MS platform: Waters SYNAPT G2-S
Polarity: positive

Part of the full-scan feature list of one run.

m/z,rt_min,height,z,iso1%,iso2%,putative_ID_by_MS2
385.147,3.48,1.7e4,1,21,-,
403.135,3.48,4.7e3,-,-,-,
203.070,3.48,4.5e3,-,-,-,
269.137,3.48,3.5e3,-,-,-,
239.126,3.48,3.0e3,-,-,-,
462.233,3.56,1.8e4,1,21,5,
221.079,3.56,5.0e3,-,-,-,
181.086,3.56,4.1e3,-,-,-,
225.110,3.61,1.6e4,-,-,-,
118.066,3.61,1.1e4,-,-,-,
411.199,3.61,9.6e3,-,-,-,
170.061,3.69,3.6e5,-,-,-,
115.055,3.69,1.5e4,-,-,-,
367.137,3.69,5.3e3,1,18,-,
423.161,3.69,4.3e3,1,35,-,
483.147,3.75,2.2e4,1,20,6,
267.122,3.75,1.2e4,-,-,-,
249.111,3.75,4.1e3,-,-,-,
437.114,3.75,4.0e3,-,-,-,
307.115,3.75,3.5e3,-,-,-,
469.178,3.75,3.3e3,-,-,-,
433.110,3.75,3.0e3,-,-,-,
363.144,3.83,6.5e4,1,19,3,C19H23O7+
302.196,3.83,7.8e3,1,16,-,
274.202,3.83,6.3e3,-,-,-,
207.101,3.83,5.9e3,-,-,-,
345.133,3.83,5.4e3,-,-,-,
219.060,3.83,5.2e3,-,-,-,
281.117,3.83,4.6e3,-,-,-,
299.128,3.83,4.4e3,-,-,-,
301.155,3.83,4.0e3,-,-,-,
295.188,3.83,4.0e3,-,-,-,
327.123,3.83,4.0e3,-,-,-,
130.066,3.83,3.5e3,-,-,-,
377.091,3.83,2.9e3,-,-,-,
253.123,3.83,2.9e3,-,-,-,
383.131,3.89,6.4e4,1,17,-,
407.167,3.89,1.7e4,-,-,-,
481.131,3.89,7.0e3,-,-,-,
118.066,3.89,6.6e3,-,-,-,
326.197,3.89,5.5e3,-,-,-,
229.083,3.89,2.9e3,-,-,-,
233.117,3.95,8.8e3,-,-,-,
251.126,3.95,5.8e3,-,-,-,
185.115,3.95,5.0e3,-,-,-,
425.143,3.95,4.6e3,-,-,-,
137.060,3.95,4.3e3,-,-,-,
189.091,3.95,3.1e3,-,-,-,
191.143,4.03,2.8e3,-,-,-,
421.147,4.09,7.9e5,1,18,3,
245.115,4.09,1.9e5,-,-,-,
159.117,4.09,1.6e5,1,11,-,
205.123,4.09,1.0e5,-,-,-,C13H17O2+
163.076,4.09,6.7e4,-,-,-,
117.071,4.09,5.7e4,1,11,-,
381.154,4.09,2.0e4,1,22,-,
107.050,4.09,1.6e4,-,-,-,
443.128,4.09,1.3e4,1,23,-,
131.086,4.09,1.1e4,-,-,-,
115.055,4.09,1.0e4,-,-,-,
177.091,4.09,9.7e3,-,-,-,
129.070,4.09,9.5e3,-,-,-,
452.076,4.09,8.4e3,-,-,-,
119.086,4.09,8.2e3,-,-,-,
317.138,4.09,8.1e3,-,-,-,
177.128,4.09,7.7e3,-,-,-,
261.081,4.09,7.6e3,-,-,-,
299.128,4.09,6.8e3,-,-,-,
128.063,4.09,6.7e3,-,-,-,
267.097,4.09,5.5e3,-,-,-,
439.121,4.09,4.9e3,-,-,-,
183.117,4.09,4.2e3,-,-,-,
187.112,4.09,4.2e3,-,-,-,
394.035,4.09,4.1e3,-,-,-,
210.054,4.09,4.0e3,-,-,-,
201.050,4.09,3.7e3,-,-,-,
105.071,4.09,3.7e3,-,-,-,
157.102,4.09,3.0e3,-,-,-,
275.127,4.09,3.0e3,-,-,-,
265.105,4.17,8.7e3,-,-,-,
235.095,4.17,4.2e3,-,-,-,
473.199,4.17,3.2e3,-,-,-,
435.126,4.23,3.2e5,1,18,18,
395.133,4.23,1.0e5,1,18,-,
191.107,4.23,9.0e4,1,11,-,C12H15O2+
197.081,4.23,5.2e4,1,10,-,
377.123,4.23,1.8e4,1,18,-,
161.060,4.23,1.6e4,-,-,-,
219.102,4.23,1.4e4,-,-,-,C13H15O3+
847.261,4.23,1.4e4,-,-,-,
451.098,4.23,1.3e4,-,-,-,
359.112,4.23,1.3e4,-,-,-,
145.102,4.23,1.2e4,-,-,-,
333.132,4.23,1.1e4,-,-,-,
211.094,4.23,8.7e3,-,-,-,
226.050,4.23,7.8e3,2,20,-,
173.097,4.23,6.3e3,-,-,-,
133.065,4.23,6.2e3,-,-,-,
331.117,4.23,5.6e3,-,-,-,
457.109,4.23,5.4e3,-,-,-,
317.070,4.23,5.0e3,-,-,-,
417.115,4.23,4.4e3,-,-,-,
303.123,4.23,4.0e3,-,-,-,
451.194,4.23,3.4e3,-,-,-,
349.128,4.23,3.3e3,-,-,-,
151.076,4.23,3.1e3,-,-,-,
413.266,4.23,3.0e3,1,29,-,
391.070,4.23,3.0e3,-,-,-,
130.066,4.36,4.6e4,-,-,-,
274.201,4.36,2.0e4,-,-,-,
409.147,4.36,3.1e3,-,-,-,
271.165,4.42,2.5e5,1,12,-,
130.050,4.42,5.0e4,1,5,-,
254.139,4.42,3.3e4,1,14,-,
147.077,4.42,2.5e4,-,-,-,
315.129,4.42,1.8e4,-,-,-,
125.097,4.42,1.8e4,-,-,-,
253.155,4.42,7.6e3,1,12,-,
328.211,4.42,7.2e3,-,-,-,
267.121,4.42,5.6e3,-,-,-,
355.172,4.42,3.5e3,-,-,-,
303.195,4.42,3.5e3,-,-,-,
455.183,4.42,3.4e3,-,-,-,
155.060,4.42,3.4e3,-,-,-,
285.184,4.42,3.2e3,-,-,-,
369.152,4.50,1.1e6,1,15,2,
293.147,4.50,6.2e5,1,12,2,
435.126,4.50,3.6e5,1,17,4,
429.173,4.50,1.3e5,1,31,-,
311.149,4.50,1.2e5,1,15,-,
265.144,4.50,3.2e4,-,-,-,
135.117,4.50,3.0e4,-,-,-,
107.086,4.50,2.0e4,-,-,-,
153.128,4.50,1.8e4,-,-,-,
193.121,4.50,1.7e4,-,-,-,
247.133,4.50,1.6e4,-,-,-,
283.154,4.50,1.3e4,-,-,-,
275.128,4.50,1.2e4,-,-,-,
329.159,4.50,9.1e3,-,-,-,
797.252,4.50,7.8e3,-,-,-,
445.145,4.50,7.1e3,-,-,-,
257.117,4.50,5.8e3,-,-,-,
301.163,4.50,5.6e3,-,-,-,
231.138,4.50,5.6e3,-,-,-,
118.066,4.50,5.4e3,-,-,-,
229.122,4.50,5.3e3,-,-,-,
105.070,4.50,5.2e3,-,-,-,
249.148,4.50,5.1e3,-,-,-,
223.133,4.50,5.0e3,-,-,-,
237.112,4.50,4.8e3,-,-,-,
141.019,4.50,4.0e3,-,-,-,
128.063,4.50,3.9e3,-,-,-,
123.081,4.50,3.9e3,-,-,-,
205.123,4.50,3.6e3,-,-,-,
219.138,4.50,3.5e3,-,-,-,
163.112,4.50,3.5e3,-,-,-,
155.086,4.50,2.9e3,-,-,-,
143.086,4.50,2.9e3,-,-,-,
203.070,4.50,2.8e3,-,-,-,
201.127,4.50,2.8e3,-,-,-,
131.086,4.50,2.8e3,-,-,-,
259.094,4.56,9.8e4,-,-,-,
219.102,4.56,9.3e4,1,11,-,C13H15O3+
421.146,4.56,6.9e4,1,20,-,
191.107,4.56,4.5e4,1,14,-,C12H15O2+
275.059,4.56,2.8e4,-,-,-,
177.128,4.56,2.7e4,-,-,-,
451.099,4.56,2.4e4,1,23,-,
145.102,4.56,2.1e4,1,11,-,
159.117,4.56,2.0e4,1,13,-,
117.070,4.56,1.8e4,-,-,-,
245.115,4.56,1.7e4,-,-,-,
163.076,4.56,1.5e4,-,-,-,
221.077,4.56,1.2e4,-,-,-,
173.096,4.56,9.5e3,1,13,-,
253.142,4.56,6.8e3,-,-,-,
269.136,4.56,6.3e3,-,-,-,
466.055,4.56,6.1e3,1,19,-,
119.086,4.56,5.2e3,-,-,-,
457.107,4.56,5.2e3,-,-,-,
107.050,4.56,4.8e3,-,-,-,
115.055,4.56,4.4e3,-,-,-,
507.081,4.56,3.5e3,-,-,-,
233.116,4.56,3.0e3,-,-,-,
203.110,4.64,9.8e3,-,-,-,
223.073,4.64,4.6e3,-,-,-,
385.121,4.70,8.6e3,-,-,-,
400.081,4.70,8.4e3,1,44,-,
235.133,4.70,3.7e3,-,-,-,
310.086,4.70,3.4e3,-,-,-,
369.152,4.78,7.2e5,1,14,-,C16H26NaO8+
311.149,4.78,4.4e4,-,-,-,
193.062,4.78,2.6e4,2,16,-,
293.138,4.78,2.5e4,1,17,-,
391.134,4.78,1.9e4,1,15,-,
135.117,4.78,1.6e4,-,-,-,
265.143,4.78,1.4e4,-,-,-,
193.120,4.78,1.3e4,-,-,-,
107.086,4.78,1.2e4,-,-,-,
184.057,4.78,1.2e4,-,-,-,
